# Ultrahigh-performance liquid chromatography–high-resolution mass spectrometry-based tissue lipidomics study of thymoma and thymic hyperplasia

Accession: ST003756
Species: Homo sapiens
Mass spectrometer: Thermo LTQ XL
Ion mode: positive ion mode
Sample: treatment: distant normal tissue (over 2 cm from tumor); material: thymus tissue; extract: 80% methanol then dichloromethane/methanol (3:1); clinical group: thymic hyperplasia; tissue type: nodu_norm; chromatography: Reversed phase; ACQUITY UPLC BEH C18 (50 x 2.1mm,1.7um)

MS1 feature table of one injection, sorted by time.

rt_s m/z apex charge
578 790.631 1.1e4 -
578 812.689 9.0e3 -
578 785.653 8.5e3 -
579 824.614 3.8e4 1
579 744.643 1.5e4 -
579 429.414 9.0e3 -
579 606.533 8.2e3 -
580 790.589 2.3e4 -
580 384.337 1.6e4 -
580 812.581 1.6e4 -
580 760.555 1.1e4 -
580 688.206 9.3e3 -
580 791.607 8.9e3 -
581 744.654 1.3e4 -
581 200.102 1.3e4 -
581 338.332 1.3e4 -
581 791.530 9.9e3 -
581 603.498 9.4e3 -
582 830.681 1.1e4 1
582 605.495 1.1e4 -
582 818.580 8.1e3 -
583 466.497 2.8e4 -
583 744.525 2.3e4 -
583 769.591 1.4e4 -
583 429.370 1.2e4 -
583 606.513 7.8e3 -
584 767.687 1.9e4 -
585 790.531 1.2e4 -
585 606.504 9.7e3 -
585 720.559 9.0e3 -
585 803.662 8.9e3 -
585 787.639 8.0e3 -
585 634.540 3.5e4 1
585 771.634 3.4e4 -
585 798.654 1.5e4 -
585 603.518 1.1e4 -
586 829.678 2.4e4 -
586 812.590 1.2e4 -
586 810.624 1.0e4 -
586 467.501 8.6e3 -
586 836.542 7.8e3 -
587 659.617 1.2e4 -
587 824.634 8.6e3 -
588 786.569 1.3e4 -
588 790.600 1.2e4 -
590 746.631 1.5e4 1
590 384.338 1.4e4 1
590 799.629 1.1e4 -
590 744.525 1.1e4 -
591 754.576 4.0e4 -
591 198.242 1.7e4 -
591 771.585 8.0e3 -
592 660.556 3.1e4 1
592 130.159 1.2e4 -
592 612.556 1.1e4 -
592 429.377 9.1e3 -
592 747.576 8.8e3 -
593 584.524 3.2e4 1
593 817.577 2.8e4 -
593 431.411 2.0e4 -
593 709.515 1.2e4 -
593 429.381 8.9e3 -
594 822.635 3.7e4 -
594 524.539 2.2e4 1
595 755.579 1.6e4 -
595 746.659 7.9e3 -
596 104.107 8.6e3 -
598 770.636 1.3e4 -
598 773.607 1.1e4 -
598 429.417 8.7e3 -
599 796.589 7.7e3 -
600 794.569 7.3e4 1
600 804.574 1.2e4 -
601 603.501 8.7e3 -
603 676.527 3.0e4 1
603 744.622 7.6e3 -
604 384.335 1.6e4 -
604 429.374 7.6e3 -
605 823.638 1.9e4 -
606 848.651 1.5e4 1
606 786.574 1.1e4 -
606 842.670 1.1e4 1
607 753.588 3.2e4 -
607 746.579 1.3e4 -
607 702.573 1.1e4 -
607 734.589 1.0e4 -
607 753.628 9.7e3 -
607 752.460 9.5e3 -
607 790.530 9.2e3 -
607 338.335 9.0e3 -
607 385.359 7.6e3 -
608 797.644 1.6e4 -
608 200.105 1.3e4 -
608 188.142 1.1e4 -
608 702.509 1.0e4 -
608 603.514 8.8e3 -
608 595.613 8.3e3 -
609 752.523 2.9e4 1
609 429.388 9.3e3 -
611 796.642 9.0e3 -
612 753.537 2.2e4 -
612 198.240 2.1e4 -
612 384.338 1.9e4 -
612 384.327 9.1e3 -
613 774.540 3.0e4 1
613 868.527 1.1e4 -
613 338.329 9.4e3 -
613 733.593 8.5e3 -
613 800.414 7.8e3 -
614 798.638 1.8e4 -
614 761.607 1.3e4 -
614 836.510 8.4e3 -
614 752.423 7.5e3 -
614 732.591 2.1e4 1
614 200.106 1.4e4 -
614 244.191 7.9e3 -
614 605.507 7.7e3 -
615 753.609 1.1e4 -
615 429.392 9.2e3 -
616 732.554 2.0e4 1
617 429.385 9.3e3 -
618 752.472 9.8e3 -
619 752.659 8.8e3 -
619 729.581 7.9e3 -
620 384.356 2.2e4 -
620 702.577 1.1e4 -
620 610.568 7.6e3 -
621 384.334 1.6e4 -
621 775.629 1.1e4 -
621 200.108 1.0e4 -
621 633.479 8.4e3 -
621 696.577 8.1e3 1
622 198.241 2.0e4 -
623 752.586 4.9e4 -
623 752.529 3.7e4 -
623 752.629 1.6e4 1
623 804.589 8.1e3 -
624 632.473 3.4e4 -
624 384.336 1.8e4 -
624 781.607 8.8e3 1
624 966.149 7.4e3 -
625 428.337 9.2e3 -
626 752.650 9.3e3 -
627 799.640 1.0e4 -
627 273.494 8.1e3 -
627 200.103 7.4e3 -
628 111.091 2.4e4 -
628 200.106 1.3e4 -
628 657.485 7.4e4 -
629 752.598 2.6e4 -
629 198.243 1.9e4 -
629 184.073 1.5e4 -
629 703.571 1.2e4 -
629 702.518 8.8e3 -
630 103.123 1.5e4 -
631 641.511 6.7e4 1
631 658.488 2.8e4 -
632 457.435 1.2e4 -
632 200.108 1.1e4 -
633 384.337 1.9e4 1
633 754.588 1.2e4 -
633 636.576 9.4e3 -
634 774.563 1.8e4 -
634 826.674 9.8e3 -
634 338.335 9.4e3 -
635 636.534 7.8e3 -
636 384.360 1.5e4 -
637 356.352 1.1e4 -
638 775.564 9.8e3 -
639 704.562 1.4e4 1
640 750.542 3.2e4 1
641 780.592 1.9e4 -
641 756.581 9.6e3 -
643 762.569 1.9e4 -
643 182.142 9.5e3 -
643 844.527 9.1e3 -
643 611.608 8.3e3 -
644 760.609 1.5e4 -
644 759.565 1.0e4 -
644 782.624 8.4e3 -
645 731.569 5.4e4 -
645 728.494 1.2e4 1
646 728.584 4.0e4 1
646 760.621 2.3e4 -
646 760.682 1.2e4 -
646 763.635 1.1e4 -
646 790.650 1.0e4 -
646 760.568 9.6e3 -
646 763.573 8.4e3 -
647 758.607 3.0e4 -
647 198.236 2.1e4 -
647 200.106 1.6e4 -
647 728.502 1.2e4 1
647 804.573 1.2e4 -
647 764.627 1.2e4 -
647 762.550 8.9e3 1
648 765.610 4.1e4 -
648 781.619 1.7e4 -
648 772.639 1.4e4 -
648 762.538 1.0e4 1
